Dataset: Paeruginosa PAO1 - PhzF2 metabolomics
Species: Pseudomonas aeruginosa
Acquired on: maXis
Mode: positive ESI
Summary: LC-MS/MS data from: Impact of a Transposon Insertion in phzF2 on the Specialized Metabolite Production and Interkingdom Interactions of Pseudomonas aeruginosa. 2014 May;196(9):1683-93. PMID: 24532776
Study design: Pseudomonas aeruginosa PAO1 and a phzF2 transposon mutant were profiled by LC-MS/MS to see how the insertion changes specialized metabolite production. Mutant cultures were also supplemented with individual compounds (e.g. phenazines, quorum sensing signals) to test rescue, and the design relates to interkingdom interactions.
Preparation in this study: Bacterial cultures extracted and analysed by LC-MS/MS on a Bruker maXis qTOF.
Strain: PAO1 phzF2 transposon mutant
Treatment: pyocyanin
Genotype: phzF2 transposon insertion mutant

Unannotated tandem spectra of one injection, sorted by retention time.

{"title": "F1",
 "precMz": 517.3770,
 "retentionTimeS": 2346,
 "productMz": [107.969, 147.078, 158.965, 200.968, 242.914, 245.004, 270.974, 385.270, 515.353, 517.372],
 "abundance": [2.8, 2.3, 2.3, 2.2, 1.8, 2.2, 1.9, 1.8, 2.4, 100.0]}

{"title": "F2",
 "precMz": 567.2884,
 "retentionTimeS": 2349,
 "productMz": [99.868, 127.146, 158.966, 176.972, 226.953, 227.961, 294.943, 434.202, 565.290, 567.286],
 "abundance": [3.3, 3.3, 50.4, 2.8, 96.3, 6.8, 5.6, 3.1, 7.4, 100.0]}

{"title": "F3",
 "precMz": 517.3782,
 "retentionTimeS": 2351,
 "productMz": [147.004, 158.965, 177.096, 226.957, 242.927, 317.209, 514.432, 515.319, 515.351, 517.373],
 "abundance": [1.5, 3.2, 1.5, 2.1, 3.3, 1.4, 1.4, 1.5, 2.3, 100.0]}

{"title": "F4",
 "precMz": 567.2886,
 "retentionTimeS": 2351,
 "productMz": [120.991, 158.964, 193.065, 226.952, 227.954, 294.939, 362.936, 421.238, 565.387, 567.283],
 "abundance": [3.0, 34.4, 2.5, 83.2, 3.9, 6.1, 5.1, 2.6, 6.2, 100.0]}

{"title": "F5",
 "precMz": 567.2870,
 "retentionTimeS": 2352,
 "productMz": [62.937, 126.062, 158.965, 159.970, 226.952, 227.198, 227.957, 268.261, 565.387, 567.283],
 "abundance": [4.0, 4.1, 66.5, 4.7, 100.0, 4.1, 6.5, 4.1, 6.1, 96.4]}

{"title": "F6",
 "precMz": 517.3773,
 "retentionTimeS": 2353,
 "productMz": [106.951, 128.952, 145.070, 158.967, 189.091, 242.930, 379.257, 443.301, 445.095, 517.375],
 "abundance": [2.2, 1.8, 2.1, 2.0, 2.0, 2.2, 1.9, 1.9, 2.0, 100.0]}

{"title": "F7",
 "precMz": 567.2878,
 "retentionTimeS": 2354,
 "productMz": [117.093, 149.046, 158.965, 159.970, 226.954, 228.955, 294.938, 297.011, 362.927, 567.282],
 "abundance": [3.5, 5.8, 48.4, 5.1, 100.0, 4.2, 5.3, 3.4, 5.8, 87.5]}

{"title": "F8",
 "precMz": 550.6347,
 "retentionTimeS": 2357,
 "productMz": [142.989, 184.074, 211.133, 223.064, 357.189, 407.271, 481.270, 482.273, 548.607, 550.629],
 "abundance": [2.8, 3.9, 9.5, 2.8, 6.3, 3.7, 10.1, 2.9, 3.3, 100.0]}

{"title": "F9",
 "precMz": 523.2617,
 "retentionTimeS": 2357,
 "productMz": [135.005, 136.079, 270.988, 297.220, 455.347, 520.578, 521.214, 521.262, 521.344, 523.257],
 "abundance": [2.9, 3.2, 3.9, 3.8, 3.2, 3.6, 5.2, 4.5, 5.0, 100.0]}

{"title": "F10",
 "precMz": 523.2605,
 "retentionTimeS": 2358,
 "productMz": [133.088, 141.959, 177.093, 177.114, 226.941, 318.155, 399.184, 521.180, 521.227, 523.259],
 "abundance": [2.6, 3.0, 4.0, 2.7, 2.5, 3.2, 4.1, 3.0, 3.1, 100.0]}

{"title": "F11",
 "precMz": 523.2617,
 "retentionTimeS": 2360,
 "productMz": [129.988, 134.999, 177.089, 184.889, 230.928, 252.878, 298.908, 521.231, 521.348, 523.256],
 "abundance": [2.8, 5.1, 5.7, 3.1, 2.7, 2.7, 2.9, 3.8, 4.6, 100.0]}

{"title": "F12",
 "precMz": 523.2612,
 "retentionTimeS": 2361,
 "productMz": [147.048, 177.094, 226.952, 348.169, 521.218, 521.238, 521.337],
 "abundance": [38.8, 42.9, 38.8, 40.8, 61.2, 100.0, 30.6]}

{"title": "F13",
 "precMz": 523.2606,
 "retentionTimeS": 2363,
 "productMz": [122.141, 141.127, 177.083, 489.316, 517.780, 520.302, 521.211, 521.344],
 "abundance": [37.5, 48.2, 100.0, 33.9, 39.3, 32.1, 100.0, 78.6]}

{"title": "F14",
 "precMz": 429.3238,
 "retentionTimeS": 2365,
 "productMz": [90.978, 137.003, 145.071, 149.052, 158.962, 200.954, 226.952, 227.965, 311.287, 429.319],
 "abundance": [3.1, 1.5, 1.6, 1.5, 19.4, 2.2, 5.8, 1.4, 2.7, 100.0]}

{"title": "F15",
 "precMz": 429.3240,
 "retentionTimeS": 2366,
 "productMz": [90.977, 144.022, 158.965, 164.994, 226.950, 311.299, 359.217, 393.201, 427.287, 429.319],
 "abundance": [1.9, 1.6, 21.5, 1.7, 9.7, 1.9, 1.6, 1.7, 1.8, 100.0]}

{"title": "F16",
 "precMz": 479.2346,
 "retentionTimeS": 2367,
 "productMz": [223.062, 225.039, 282.048, 285.021, 299.065, 300.062, 301.055, 355.076, 477.321, 479.230],
 "abundance": [8.5, 5.2, 4.2, 5.5, 7.8, 4.6, 4.8, 5.5, 6.6, 100.0]}

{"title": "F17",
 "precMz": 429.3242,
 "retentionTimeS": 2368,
 "productMz": [90.977, 111.113, 158.964, 159.965, 176.975, 226.949, 246.072, 275.119, 313.019, 429.319],
 "abundance": [3.0, 1.2, 13.6, 1.2, 1.8, 5.4, 1.3, 1.2, 1.2, 100.0]}

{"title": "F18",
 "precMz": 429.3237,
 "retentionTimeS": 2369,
 "productMz": [90.975, 133.091, 158.963, 159.967, 177.094, 226.950, 360.336, 371.181, 385.241, 429.318],
 "abundance": [1.8, 0.9, 11.5, 0.8, 0.9, 2.0, 0.8, 0.8, 0.9, 100.0]}

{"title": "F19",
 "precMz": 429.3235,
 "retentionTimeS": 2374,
 "productMz": [90.979, 158.963, 226.951, 227.951, 292.983, 301.150, 309.153, 311.296, 427.281, 429.319],
 "abundance": [1.9, 19.7, 5.6, 1.5, 1.8, 1.5, 1.5, 1.7, 3.5, 100.0]}

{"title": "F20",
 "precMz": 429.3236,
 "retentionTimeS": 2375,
 "productMz": [103.953, 122.962, 158.964, 160.966, 167.051, 226.955, 311.286, 427.174, 427.310, 429.318],
 "abundance": [2.0, 2.0, 15.9, 2.1, 2.0, 3.2, 2.8, 2.0, 4.0, 100.0]}

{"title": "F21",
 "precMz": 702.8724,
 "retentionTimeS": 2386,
 "productMz": [158.964, 226.951, 227.957, 228.951, 294.938, 311.262, 313.299, 362.925, 371.102, 430.915],
 "abundance": [11.6, 100.0, 3.8, 4.1, 19.9, 2.3, 2.2, 13.3, 2.8, 5.7]}

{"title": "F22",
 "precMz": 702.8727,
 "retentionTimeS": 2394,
 "productMz": [133.086, 158.963, 159.969, 226.950, 227.955, 228.951, 294.939, 362.925, 430.910, 498.896],
 "abundance": [3.1, 22.3, 2.9, 100.0, 10.7, 3.0, 18.2, 33.6, 6.1, 3.6]}

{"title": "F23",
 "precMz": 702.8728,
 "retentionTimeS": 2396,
 "productMz": [158.964, 226.951, 227.953, 294.937, 299.056, 355.065, 362.927, 363.928, 430.923, 498.894],
 "abundance": [18.0, 100.0, 5.5, 14.2, 3.8, 3.4, 31.9, 3.6, 6.2, 4.1]}

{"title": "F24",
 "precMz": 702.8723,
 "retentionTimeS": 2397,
 "productMz": [158.962, 226.951, 227.955, 228.963, 294.939, 355.067, 362.927, 363.925, 430.911, 498.906],
 "abundance": [17.0, 100.0, 5.2, 3.8, 22.0, 4.0, 23.0, 4.9, 6.1, 3.8]}

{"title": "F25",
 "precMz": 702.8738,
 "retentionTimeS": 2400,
 "productMz": [90.978, 158.964, 226.952, 227.956, 228.956, 294.941, 362.926, 430.913, 498.903, 566.893],
 "abundance": [2.9, 22.7, 100.0, 10.8, 3.1, 12.0, 26.8, 13.9, 6.8, 4.5]}

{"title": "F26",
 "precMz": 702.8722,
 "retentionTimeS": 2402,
 "productMz": [158.963, 159.966, 162.013, 226.950, 227.953, 294.938, 295.944, 362.928, 430.915, 498.900],
 "abundance": [18.5, 4.7, 3.0, 100.0, 4.4, 19.1, 3.5, 27.4, 12.5, 5.7]}

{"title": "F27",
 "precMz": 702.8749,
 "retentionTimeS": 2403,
 "productMz": [158.964, 226.950, 227.953, 294.940, 295.939, 311.289, 362.926, 363.927, 430.911, 661.282],
 "abundance": [10.2, 100.0, 6.4, 9.8, 3.4, 3.1, 18.8, 4.3, 6.7, 3.4]}

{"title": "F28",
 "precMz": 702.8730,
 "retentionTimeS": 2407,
 "productMz": [90.977, 158.964, 226.950, 227.951, 294.938, 362.925, 430.911, 498.908, 659.292, 661.297],
 "abundance": [4.3, 19.0, 100.0, 3.1, 17.5, 17.2, 4.9, 3.0, 6.2, 3.0]}

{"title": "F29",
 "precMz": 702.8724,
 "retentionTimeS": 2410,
 "productMz": [158.962, 223.060, 226.949, 227.955, 294.936, 333.207, 362.923, 430.910, 659.280, 660.288],
 "abundance": [15.9, 3.2, 100.0, 5.6, 9.1, 3.9, 19.2, 7.4, 12.6, 8.8]}

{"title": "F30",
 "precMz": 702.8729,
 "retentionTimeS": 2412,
 "productMz": [158.963, 226.951, 228.951, 294.937, 362.926, 430.910, 431.905, 659.283, 660.282, 661.293],
 "abundance": [13.3, 100.0, 8.5, 17.1, 26.1, 6.5, 4.4, 18.4, 8.3, 4.4]}

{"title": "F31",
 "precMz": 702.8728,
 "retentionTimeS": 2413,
 "productMz": [158.964, 226.952, 227.953, 294.943, 362.928, 430.910, 566.921, 659.293, 660.284, 661.300],
 "abundance": [11.4, 100.0, 9.9, 17.9, 24.5, 10.2, 4.1, 19.6, 15.7, 4.1]}

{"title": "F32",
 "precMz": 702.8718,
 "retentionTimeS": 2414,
 "productMz": [158.966, 226.953, 227.957, 294.942, 362.929, 363.928, 430.918, 659.291, 660.294, 661.306],
 "abundance": [29.1, 100.0, 4.5, 15.6, 29.8, 4.5, 8.4, 16.4, 9.7, 4.6]}

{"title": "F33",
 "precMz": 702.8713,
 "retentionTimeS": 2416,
 "productMz": [158.966, 226.953, 227.958, 294.943, 362.930, 363.940, 430.922, 498.905, 659.294, 660.292],
 "abundance": [17.2, 100.0, 16.0, 23.6, 21.4, 5.0, 17.6, 4.5, 21.3, 12.3]}

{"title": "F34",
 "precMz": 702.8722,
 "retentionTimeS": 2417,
 "productMz": [158.965, 226.952, 227.955, 294.942, 312.290, 333.213, 362.927, 363.941, 430.911, 659.299],
 "abundance": [19.0, 100.0, 7.6, 24.5, 5.1, 3.5, 20.9, 4.7, 11.1, 5.3]}

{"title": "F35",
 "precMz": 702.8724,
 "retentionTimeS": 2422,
 "productMz": [158.963, 226.952, 227.959, 228.963, 270.971, 294.940, 355.072, 362.929, 430.914, 659.286],
 "abundance": [14.3, 100.0, 3.7, 3.4, 3.3, 11.0, 4.5, 19.8, 5.3, 3.4]}

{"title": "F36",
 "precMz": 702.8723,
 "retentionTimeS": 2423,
 "productMz": [113.131, 158.966, 226.951, 294.938, 362.926, 430.921, 498.904, 659.287, 659.300, 660.285],
 "abundance": [2.9, 15.6, 100.0, 13.3, 16.8, 8.3, 6.4, 5.5, 6.0, 4.8]}

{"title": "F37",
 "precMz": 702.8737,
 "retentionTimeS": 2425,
 "productMz": [158.964, 188.101, 226.951, 227.950, 294.938, 334.212, 362.925, 430.911, 431.903, 565.565],
 "abundance": [21.1, 2.7, 100.0, 6.3, 18.3, 3.3, 15.6, 7.1, 3.3, 2.7]}

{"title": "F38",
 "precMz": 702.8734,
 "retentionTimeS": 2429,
 "productMz": [90.974, 158.964, 176.975, 226.952, 227.955, 228.956, 294.940, 333.199, 362.928, 430.913],
 "abundance": [6.1, 16.3, 4.2, 100.0, 5.0, 5.0, 16.5, 3.5, 20.8, 5.9]}

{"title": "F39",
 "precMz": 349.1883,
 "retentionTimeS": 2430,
 "productMz": [95.089, 147.006, 347.184, 349.184],
 "abundance": [9.5, 7.8, 5.4, 100.0]}

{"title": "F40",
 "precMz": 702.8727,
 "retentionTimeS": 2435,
 "productMz": [158.964, 226.950, 227.950, 228.953, 294.939, 295.947, 362.925, 430.915, 659.271, 660.281],
 "abundance": [18.4, 100.0, 3.3, 3.1, 15.2, 4.0, 21.3, 8.0, 3.7, 4.1]}

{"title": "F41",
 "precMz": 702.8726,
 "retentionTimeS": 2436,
 "productMz": [158.964, 159.972, 177.113, 226.950, 227.956, 294.939, 309.197, 362.925, 363.925, 430.913],
 "abundance": [15.2, 2.9, 3.3, 100.0, 7.9, 23.1, 2.9, 19.0, 6.3, 13.1]}

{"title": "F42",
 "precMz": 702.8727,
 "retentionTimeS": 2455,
 "productMz": [121.102, 158.964, 226.952, 227.952, 228.943, 294.942, 333.211, 362.927, 430.915, 498.905],
 "abundance": [3.2, 22.3, 100.0, 10.6, 4.7, 20.4, 3.7, 18.3, 10.0, 3.9]}

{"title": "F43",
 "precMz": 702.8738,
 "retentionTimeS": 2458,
 "productMz": [158.964, 159.972, 184.070, 226.949, 228.960, 294.937, 362.924, 363.927, 430.910, 633.547],
 "abundance": [13.9, 3.2, 3.3, 100.0, 4.4, 19.4, 18.3, 3.2, 5.8, 3.2]}

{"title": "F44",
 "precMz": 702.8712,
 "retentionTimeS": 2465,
 "productMz": [158.965, 159.002, 226.953, 227.960, 294.939, 295.933, 362.929, 363.934, 430.913, 498.906],
 "abundance": [16.3, 3.6, 100.0, 13.2, 29.8, 5.9, 17.1, 8.9, 7.3, 4.2]}

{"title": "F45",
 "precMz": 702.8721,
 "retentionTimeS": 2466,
 "productMz": [158.964, 226.952, 227.958, 273.188, 294.942, 333.202, 362.926, 364.936, 430.912, 431.925],
 "abundance": [11.7, 100.0, 5.5, 2.3, 10.7, 3.9, 15.4, 2.8, 3.2, 2.3]}

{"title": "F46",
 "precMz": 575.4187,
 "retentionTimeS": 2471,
 "productMz": [134.998, 145.133, 158.960, 201.094, 226.952, 242.925, 271.248, 437.227, 573.818, 575.411],
 "abundance": [5.9, 3.1, 3.1, 2.9, 3.8, 3.4, 3.6, 3.9, 4.5, 100.0]}

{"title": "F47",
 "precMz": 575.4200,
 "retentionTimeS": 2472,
 "productMz": [133.089, 158.963, 184.079, 226.937, 437.241, 534.392, 573.399, 575.412],
 "abundance": [2.9, 2.5, 3.3, 4.3, 3.7, 2.4, 2.3, 100.0]}

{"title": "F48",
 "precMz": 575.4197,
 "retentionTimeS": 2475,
 "productMz": [106.950, 133.076, 177.114, 283.200, 302.203, 317.051, 441.291, 572.918, 573.412, 573.563],
 "abundance": [93.3, 76.6, 63.3, 63.3, 63.3, 66.6, 100.0, 90.0, 100.0, 66.6]}

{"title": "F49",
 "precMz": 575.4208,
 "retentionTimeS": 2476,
 "productMz": [137.056, 226.947, 250.190, 312.249, 325.134, 393.282, 459.331, 487.400, 505.372, 506.356],
 "abundance": [71.4, 100.0, 75.0, 67.9, 67.9, 71.4, 71.4, 78.6, 71.4, 78.6]}

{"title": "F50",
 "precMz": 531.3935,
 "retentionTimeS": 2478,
 "productMz": [90.975, 134.993, 158.965, 199.154, 210.046, 226.953, 227.956, 258.093, 302.154, 531.386],
 "abundance": [2.1, 2.1, 3.3, 2.2, 3.4, 13.9, 2.2, 2.3, 2.4, 100.0]}

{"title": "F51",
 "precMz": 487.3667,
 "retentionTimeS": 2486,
 "productMz": [146.999, 158.964, 202.126, 273.169, 349.195, 377.211, 401.025, 484.887, 485.329, 487.362],
 "abundance": [1.5, 1.8, 1.5, 1.9, 3.3, 1.7, 1.8, 1.5, 1.5, 100.0]}

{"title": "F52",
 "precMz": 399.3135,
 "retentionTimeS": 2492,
 "productMz": [114.018, 129.986, 283.264, 311.299, 329.223, 331.174, 340.345, 380.305, 397.180, 397.259],
 "abundance": [57.6, 72.8, 100.0, 54.6, 72.8, 72.8, 57.6, 57.6, 57.6, 60.6]}

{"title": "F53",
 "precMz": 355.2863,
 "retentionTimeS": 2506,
 "productMz": [271.151, 296.298],
 "abundance": [100.0, 87.0]}

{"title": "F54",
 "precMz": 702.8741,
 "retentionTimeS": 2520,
 "productMz": [158.965, 226.952, 227.951, 294.941, 335.209, 362.930, 430.910, 441.294, 633.451, 634.418],
 "abundance": [26.7, 100.0, 5.0, 27.6, 3.9, 19.5, 6.3, 3.3, 3.8, 3.4]}

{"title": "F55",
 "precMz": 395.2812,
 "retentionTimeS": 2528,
 "productMz": [152.996, 153.048, 212.134, 228.262, 393.212, 393.294],
 "abundance": [7.2, 8.2, 6.5, 4.9, 100.0, 8.2]}

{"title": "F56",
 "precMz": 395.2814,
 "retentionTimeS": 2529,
 "productMz": [114.057, 207.134, 211.125, 295.166, 329.242, 379.314, 393.210, 395.280],
 "abundance": [6.1, 5.8, 12.7, 5.8, 4.7, 5.3, 100.0, 19.1]}

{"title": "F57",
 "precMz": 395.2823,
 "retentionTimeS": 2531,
 "productMz": [106.953, 142.941, 211.126, 213.141, 287.199, 325.243, 327.229, 352.134, 393.210, 395.283],
 "abundance": [5.4, 5.4, 5.1, 6.2, 7.0, 5.7, 5.4, 6.5, 100.0, 9.2]}

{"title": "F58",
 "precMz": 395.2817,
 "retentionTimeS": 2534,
 "productMz": [153.124, 211.129, 228.106, 243.095, 331.185, 379.320, 380.312, 393.208, 393.293],
 "abundance": [6.2, 5.6, 5.9, 6.8, 6.5, 11.3, 6.5, 100.0, 4.5]}

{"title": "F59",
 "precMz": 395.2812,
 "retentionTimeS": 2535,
 "productMz": [149.132, 188.032, 223.139, 393.208, 393.296, 395.275],
 "abundance": [4.7, 4.7, 5.5, 100.0, 5.5, 8.7]}

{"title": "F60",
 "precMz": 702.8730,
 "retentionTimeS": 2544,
 "productMz": [158.965, 226.951, 227.953, 228.958, 294.938, 336.235, 362.927, 430.919, 449.326, 554.320],
 "abundance": [14.0, 100.0, 6.6, 3.8, 20.6, 3.3, 17.8, 4.5, 2.9, 2.9]}
